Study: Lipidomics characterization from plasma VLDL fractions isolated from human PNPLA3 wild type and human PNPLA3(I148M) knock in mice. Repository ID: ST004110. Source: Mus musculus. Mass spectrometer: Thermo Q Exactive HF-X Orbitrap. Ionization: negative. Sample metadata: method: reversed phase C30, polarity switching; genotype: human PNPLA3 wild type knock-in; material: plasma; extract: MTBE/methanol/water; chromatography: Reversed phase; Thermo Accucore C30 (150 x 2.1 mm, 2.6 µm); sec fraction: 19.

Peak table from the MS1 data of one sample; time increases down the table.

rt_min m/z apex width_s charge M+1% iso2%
18.08 508.8941 8.1e4 7 - - -
18.09 348.8703 1.1e5 11 - - -
18.09 602.8548 1.1e5 11 - - -
18.09 266.9104 1.0e5 21 - - -
18.09 492.8567 9.8e4 14 - - -
18.09 521.9154 9.2e4 36 - - -
18.09 345.9830 9.2e4 6 - - -
18.11 756.9462 1.0e5 15 - - -
18.12 581.5332 1.4e5 6 - - -
18.12 346.8724 1.3e5 37 - - -
18.12 588.8354 9.4e4 6 - - -
18.12 414.1251 9.2e4 8 - - -
18.12 553.4827 8.1e4 10 - - -
18.14 246.9777 1.1e5 6 - - -
18.14 710.6507 9.1e4 16 - - -
18.14 1633.9476 8.8e4 11 - - -
18.15 677.6215 1.6e5 47 - - -
18.15 852.9646 1.3e5 4 - - -
18.15 514.8941 1.1e5 17 - - -
18.15 737.5833 9.6e4 20 - - -
18.15 287.0696 9.0e4 17 - - -
18.15 550.9455 9.0e4 11 - - -
18.15 399.9603 8.7e4 21 - - -
18.17 809.6421 2.3e5 6 1 54 -
18.17 557.8344 1.6e5 15 - - -
18.18 245.9891 1.1e5 54 - - -
18.18 454.4357 1.1e5 10 - - -
18.18 727.6478 8.2e4 6 - - -
18.18 480.9583 8.1e4 10 - - -
18.20 526.4935 1.9e5 84 - - -
18.20 582.5570 1.3e5 17 - - -
18.20 371.9020 8.5e4 23 - - -
18.21 508.8946 8.2e4 6 - - -
18.22 501.4418 8.5e4 7 - - -
18.22 1165.9877 8.2e4 7 - - -
18.24 652.6341 1.6e5 17 - - -
18.24 243.0606 1.1e5 31 - - -
18.25 577.5573 1.0e5 7 - - -
18.25 428.1015 8.4e4 20 - - -
18.25 426.9853 8.3e4 18 - - -
18.27 666.6054 2.5e5 5 - - -
18.27 756.9463 1.1e5 9 - - -
18.27 469.4271 1.0e5 4 - - -
18.27 375.0983 8.7e4 20 - - -
18.28 728.6425 1.3e5 5 - - -
18.28 840.9475 1.2e5 19 - - -
18.28 624.8613 8.3e4 8 - - -
18.30 249.0233 1.6e5 13 - - -
18.30 329.1586 1.0e5 47 - - -
18.31 200.9191 1.4e5 16 - - -
18.31 346.9975 8.7e4 16 - - -
18.31 230.0416 8.5e4 42 - - -
18.31 640.8098 8.1e4 11 - - -
18.33 238.9320 9.7e4 4 - - -
18.33 246.9776 8.5e4 5 - - -
18.33 656.8861 8.3e4 5 - - -
18.34 654.8271 1.2e5 11 - - -
18.34 306.9195 1.1e5 11 - - -
18.34 346.8723 1.1e5 6 - - -
18.34 294.1795 1.0e5 36 - - -
18.34 238.0078 8.8e4 47 - - -
18.36 525.4526 9.6e4 73 - - -
18.39 221.1543 8.6e4 14 - - -
18.40 248.7296 2.0e5 12 - - -
18.40 749.7155 1.9e5 5 - - -
18.40 249.2138 1.5e5 23 - - -
18.40 243.0605 1.1e5 8 - - -
18.40 455.1521 1.1e5 24 - - -
18.40 702.5885 9.9e4 28 - - -
18.40 653.6092 9.6e4 22 - - -
18.40 457.1672 9.0e4 10 - - -
18.42 859.5895 1.6e5 48 - - -
18.42 203.0206 1.2e5 89 - - -
18.42 456.8989 8.8e4 7 - - -
18.42 586.8392 8.6e4 8 - - -
18.42 244.1067 8.4e4 9 - - -
18.43 372.1273 8.9e4 12 - - -
18.45 556.8720 9.8e4 18 - - -
18.45 245.9892 9.2e4 8 - - -
18.45 563.5421 8.7e4 19 - - -
18.46 859.6930 2.9e5 15 1 60 -
18.46 507.4790 2.2e5 34 - - -
18.46 705.6534 1.1e5 51 - - -
18.46 471.9437 1.0e5 13 - - -
18.48 506.8726 1.1e5 63 - - -
18.48 539.4857 1.1e5 21 - - -
18.48 300.0818 8.2e4 19 - - -
18.49 649.5902 1.8e5 107 - - -
18.49 588.8356 1.2e5 9 - - -
18.49 264.9345 1.2e5 20 - - -
18.49 218.0781 1.1e5 15 - - -
18.49 278.1111 1.0e5 10 - - -
18.50 501.4409 1.4e5 10 - - -
18.50 981.8752 1.2e5 5 - - -
18.50 1008.8974 1.1e5 5 - - -
18.50 306.9196 1.0e5 30 - - -
18.50 550.9453 1.0e5 12 - - -
18.50 511.4977 8.5e4 15 - - -
18.50 497.4215 8.3e4 5 - - -
18.52 1125.8513 3.3e5 6 1 96 38
18.52 1059.8910 3.2e5 4 1 58 -
18.52 1094.8845 2.1e5 5 1 58 -
18.52 554.5048 1.2e5 10 - - -
18.52 458.8951 1.1e5 47 - - -
18.52 1466.9743 1.1e5 17 - - -
18.53 426.9852 1.1e5 22 - - -
18.53 483.4696 1.0e5 11 - - -
18.53 854.9608 1.0e5 10 - - -
18.53 652.8292 8.9e4 31 - - -
18.53 301.5255 8.5e4 24 - - -
18.53 285.9094 8.2e4 14 - - -
18.55 860.5931 1.2e5 7 - - -
18.55 427.1566 1.1e5 22 - - -
18.55 527.4444 9.5e4 7 - - -
18.56 500.9069 1.3e5 133 - - -
18.56 203.0600 1.2e5 28 - - -
18.56 362.9417 1.1e5 46 - - -
18.56 414.1251 1.0e5 36 - - -
18.56 656.8866 9.9e4 11 - - -
18.56 375.1646 8.6e4 7 - - -
18.58 1300.0944 3.0e5 5 1 65 62
18.58 497.4857 1.2e5 85 - - -
18.58 232.9319 1.1e5 82 - - -
18.58 843.5942 1.1e5 25 - - -
18.58 840.9469 1.1e5 19 - - -
18.58 582.5574 1.0e5 18 - - -
18.59 248.9450 2.7e5 5 - - -
18.59 1327.1143 1.6e5 4 1 96 -
18.59 552.9428 1.0e5 48 - - -
18.61 396.8919 8.3e4 16 - - -
18.61 490.8586 8.2e4 11 - - -
18.62 231.1102 1.5e5 28 - - -
18.62 369.1033 1.3e5 38 - - -
18.62 346.9977 1.2e5 12 - - -
18.62 372.1276 1.0e5 6 - - -
18.62 485.1624 9.1e4 19 - - -
18.62 285.9677 8.8e4 8 - - -
18.62 582.8832 8.3e4 10 - - -
18.62 503.4116 8.2e4 11 - - -
18.64 428.1021 1.1e5 9 - - -
18.64 474.9082 8.1e4 11 - - -
18.65 455.1519 1.4e5 11 - - -
18.65 586.8378 9.9e4 7 - - -
18.67 249.0019 2.8e5 13 - - -
18.67 266.9106 9.1e4 7 - - -
18.67 553.4830 8.8e4 14 - - -
18.68 226.9659 3.1e5 227 - - -
18.68 654.8267 1.2e5 30 - - -
18.68 844.9493 1.2e5 33 - - -
18.68 702.5895 1.1e5 20 - - -
18.68 1833.9366 1.0e5 18 - - -
18.68 371.1691 9.8e4 9 - - -
18.68 548.8837 9.7e4 5 - - -
18.68 636.6397 8.9e4 17 - - -
18.69 1039.9042 1.8e5 5 - - -
18.69 361.0828 1.3e5 34 - - -
18.69 619.4805 1.0e5 17 - - -
18.69 712.6481 9.0e4 5 - - -
18.69 659.4671 8.2e4 10 - - -
18.71 680.6219 1.6e5 7 - - -
18.71 202.9179 1.2e5 39 - - -
18.71 345.9830 9.9e4 8 - - -
18.71 208.0726 9.3e4 15 - - -
18.72 756.9467 1.0e5 11 - - -
18.72 343.1743 9.8e4 5 - - -
18.74 249.2137 1.7e5 40 - - -
18.74 249.1183 1.2e5 54 - - -
18.74 552.9433 8.1e4 6 - - -
18.75 248.9496 2.6e5 5 - - -
18.75 582.9094 1.0e5 12 - - -
18.75 624.8609 9.1e4 5 - - -
18.75 522.9111 8.4e4 7 - - -
18.78 554.5251 2.5e5 23 - - -
18.78 230.0977 1.0e5 50 - - -
18.78 497.4212 9.6e4 38 - - -
18.78 287.0697 9.5e4 26 - - -
18.80 224.8873 1.8e5 32 - - -
18.80 626.5811 1.4e5 28 - - -
18.80 375.1641 8.9e4 17 - - -
18.80 521.9150 8.8e4 7 - - -
18.80 202.9288 8.7e4 13 - - -
18.81 247.7949 1.3e5 115 - - -
18.81 486.9524 1.0e5 11 - - -
18.81 724.6909 9.5e4 11 - - -
18.81 457.1671 8.5e4 8 - - -
18.81 773.6423 8.3e4 6 - - -
18.83 346.8727 1.0e5 12 - - -
18.84 471.9436 9.0e4 9 - - -
18.84 304.9144 8.6e4 9 - - -
18.86 259.9360 1.3e5 39 - - -
18.86 713.6216 1.2e5 32 - - -
18.86 844.9487 8.7e4 10 - - -
18.87 681.6410 1.3e5 10 - - -
18.87 619.4806 1.3e5 13 - - -
18.87 203.0601 1.1e5 32 - - -
18.87 650.5948 8.0e4 9 - - -
18.89 563.5420 1.2e5 21 - - -
18.89 610.5888 1.1e5 10 - - -
18.90 446.9067 1.8e5 20 - - -
18.90 565.5212 1.1e5 26 - - -
